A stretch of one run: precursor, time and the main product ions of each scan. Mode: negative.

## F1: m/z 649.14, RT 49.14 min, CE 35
big peaks	299.19,473.40,605.33,606.27,632.33
mid-size peaks	227.57,300.16,303.30,342.16,474.17,487.44,506.38,529.48,544.34,587.77,590.36,620.06,631.30,635.06,636.45
small peaks	241.09,304.36,447.23,462.31,514.17,524.26,589.18,592.34

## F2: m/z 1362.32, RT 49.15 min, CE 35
big peaks	1019.91,1318.88

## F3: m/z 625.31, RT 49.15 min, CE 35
big peaks	449.28
small peaks	431.40,563.32,607.36

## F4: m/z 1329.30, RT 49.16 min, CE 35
big peaks	503.08,1019.38,1311.76
mid-size peaks	844.46,999.64,1154.46,1155.30,1249.87,1286.52

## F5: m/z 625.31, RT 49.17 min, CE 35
big peaks	449.35
small peaks	563.44,607.39

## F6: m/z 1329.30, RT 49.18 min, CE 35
big peaks	1311.78
mid-size peaks	650.34,745.86,844.78

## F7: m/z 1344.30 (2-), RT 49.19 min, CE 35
big peaks	563.60,1030.45

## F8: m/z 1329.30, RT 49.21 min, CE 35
big peaks	843.62,1284.66
mid-size peaks	751.45,1041.31

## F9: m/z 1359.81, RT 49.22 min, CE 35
big peaks	635.10
mid-size peaks	678.81

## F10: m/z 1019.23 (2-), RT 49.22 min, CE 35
big peaks	604.85,605.46,783.36,872.30,975.20,1001.45

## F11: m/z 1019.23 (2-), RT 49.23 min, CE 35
big peaks	587.66,1001.78

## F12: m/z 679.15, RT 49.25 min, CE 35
big peaks	635.12

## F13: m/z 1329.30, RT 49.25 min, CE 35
big peaks	635.09,645.13,763.71,1135.07

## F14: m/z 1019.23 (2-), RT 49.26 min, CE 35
big peaks	843.36,959.37
mid-size peaks	535.51,700.40

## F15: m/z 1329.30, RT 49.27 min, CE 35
big peaks	703.25,843.59
mid-size peaks	453.98

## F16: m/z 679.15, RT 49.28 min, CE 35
big peaks	635.13

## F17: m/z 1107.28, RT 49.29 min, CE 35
big peaks	573.36,930.56,1045.19
mid-size peaks	894.60,1089.34

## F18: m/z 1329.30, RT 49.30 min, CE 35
big peaks	1309.25

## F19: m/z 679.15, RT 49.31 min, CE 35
big peaks	635.14

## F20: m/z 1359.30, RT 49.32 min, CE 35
big peaks	678.40
mid-size peaks	751.61,1271.88

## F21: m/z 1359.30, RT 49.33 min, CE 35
big peaks	635.10
mid-size peaks	678.64,679.27
small peaks	593.35

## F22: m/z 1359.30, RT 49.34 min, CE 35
big peaks	793.65,1314.31

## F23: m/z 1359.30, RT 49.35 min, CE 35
big peaks	635.20
mid-size peaks	678.85

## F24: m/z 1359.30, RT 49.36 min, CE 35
big peaks	635.15,636.16
mid-size peaks	678.84,679.82

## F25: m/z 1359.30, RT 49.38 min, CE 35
big peaks	795.26
mid-size peaks	679.19

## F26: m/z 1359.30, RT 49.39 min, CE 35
big peaks	635.20,678.86
mid-size peaks	563.34,1146.60,1198.68,1316.30
small peaks	726.50,1333.01

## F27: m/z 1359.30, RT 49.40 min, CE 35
big peaks	635.16,636.20,678.91
mid-size peaks	679.99

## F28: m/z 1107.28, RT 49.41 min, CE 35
big peaks	930.45,1064.00,1089.31
mid-size peaks	1086.89

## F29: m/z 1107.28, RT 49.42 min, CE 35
big peaks	563.42,1060.91
mid-size peaks	927.04

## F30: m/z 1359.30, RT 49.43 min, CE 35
big peaks	635.16,636.14
mid-size peaks	678.87,679.90

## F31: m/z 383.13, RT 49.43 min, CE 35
big peaks	179.01
mid-size peaks	164.02

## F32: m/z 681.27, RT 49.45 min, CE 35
big peaks	621.25,649.26
mid-size peaks	589.26,637.23,663.34
small peaks	523.35,620.40,631.26,636.38,648.39

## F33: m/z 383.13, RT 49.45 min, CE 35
big peaks	179.04
mid-size peaks	164.03

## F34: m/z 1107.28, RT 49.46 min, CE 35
big peaks	1045.42,1063.55,1074.43
mid-size peaks	650.50

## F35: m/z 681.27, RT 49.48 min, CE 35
big peaks	621.27,649.24
mid-size peaks	589.32,637.33,648.45,663.21
small peaks	523.25,620.42,630.69,631.42,636.20

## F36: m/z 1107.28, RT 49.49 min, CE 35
big peaks	1089.29
mid-size peaks	1046.91,1088.24
small peaks	517.22,783.56

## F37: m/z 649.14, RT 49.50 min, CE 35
big peaks	492.23
mid-size peaks	491.40,589.29,621.18,631.30
small peaks	464.21,465.24,474.09,545.40,603.34,605.22,630.54

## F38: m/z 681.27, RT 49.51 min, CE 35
big peaks	621.23,649.27
mid-size peaks	589.36,637.20,663.25
small peaks	523.30,620.46,630.69,631.39,636.23,648.38,662.38

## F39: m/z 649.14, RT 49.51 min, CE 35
big peaks	492.24
mid-size peaks	589.38,621.22,631.22
small peaks	464.21,465.17,474.16,491.38,545.26,587.29,603.20,605.43

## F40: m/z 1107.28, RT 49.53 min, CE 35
big peaks	932.35,1064.92
mid-size peaks	504.20,607.38,786.81,976.37,1089.47

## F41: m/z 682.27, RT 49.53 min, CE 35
big peaks	622.18,650.26
mid-size peaks	590.27,621.23,632.31,649.26,664.28
small peaks	523.13,524.26,589.42,631.22,663.43

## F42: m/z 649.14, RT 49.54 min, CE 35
big peaks	492.15
mid-size peaks	589.33,621.31,631.33
small peaks	464.16,465.25,474.35,545.30,587.24,603.42,605.24

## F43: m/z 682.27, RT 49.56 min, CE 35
big peaks	622.18,650.37
mid-size peaks	621.20,649.22,664.21
small peaks	523.24,524.14,589.25,590.27,631.15,632.31,663.22

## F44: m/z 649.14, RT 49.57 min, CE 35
big peaks	492.24,493.23
mid-size peaks	590.31,621.34,622.27,632.21
small peaks	464.14,465.26,466.26,474.12,491.52,546.21,588.07,589.40,604.30,606.31,631.23

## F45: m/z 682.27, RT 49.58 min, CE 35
big peaks	621.18,622.25,649.23,650.35
mid-size peaks	590.31,632.22,663.23,664.23
small peaks	523.20,524.15,588.64,589.34,631.22

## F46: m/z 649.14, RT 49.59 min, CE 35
big peaks	492.14,493.32
mid-size peaks	465.24,546.32,589.33,606.30,621.26,622.24,631.24,632.28
small peaks	419.47,437.52,464.25,466.40,474.29,475.24,545.38,587.04,588.40,590.20,602.82,605.33,607.63

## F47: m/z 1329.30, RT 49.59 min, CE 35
big peaks	635.07,678.64
mid-size peaks	603.31,605.19,679.38,1241.59
small peaks	608.38,632.34,647.47,649.43,1240.59,1242.26,1299.44

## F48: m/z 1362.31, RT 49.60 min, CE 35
big peaks	1317.59
mid-size peaks	637.17,1188.27
small peaks	592.92,635.33,679.10,701.66,709.65,776.35,979.46,1329.25,1331.35

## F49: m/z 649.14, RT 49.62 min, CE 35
big peaks	492.18,493.28
mid-size peaks	589.19,590.22,621.28,622.38,631.24,632.37
small peaks	448.26,464.56,465.29,483.23,545.37,546.38,587.37,603.14,604.48,605.38,606.37

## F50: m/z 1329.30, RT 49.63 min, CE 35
big peaks	635.14
mid-size peaks	605.31
small peaks	458.28,473.66,545.44,574.89,593.21,647.38,678.84,1310.97

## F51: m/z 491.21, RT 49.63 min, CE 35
big peaks	335.21,473.34
mid-size peaks	175.16,431.14,445.26,447.43
small peaks	157.07,159.15,160.95,337.23,347.20,373.29,429.20,455.28

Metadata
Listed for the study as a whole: Petroselinum crispum, blank sample
Acquired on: LTQ-FT (Thermo Fisher Scientific)
Sample: cultivar: Paramount; organism: Petroselinum crispum; treatment: greenhouse grown, 15N labeled
Title: LC-MS analysis of parsley
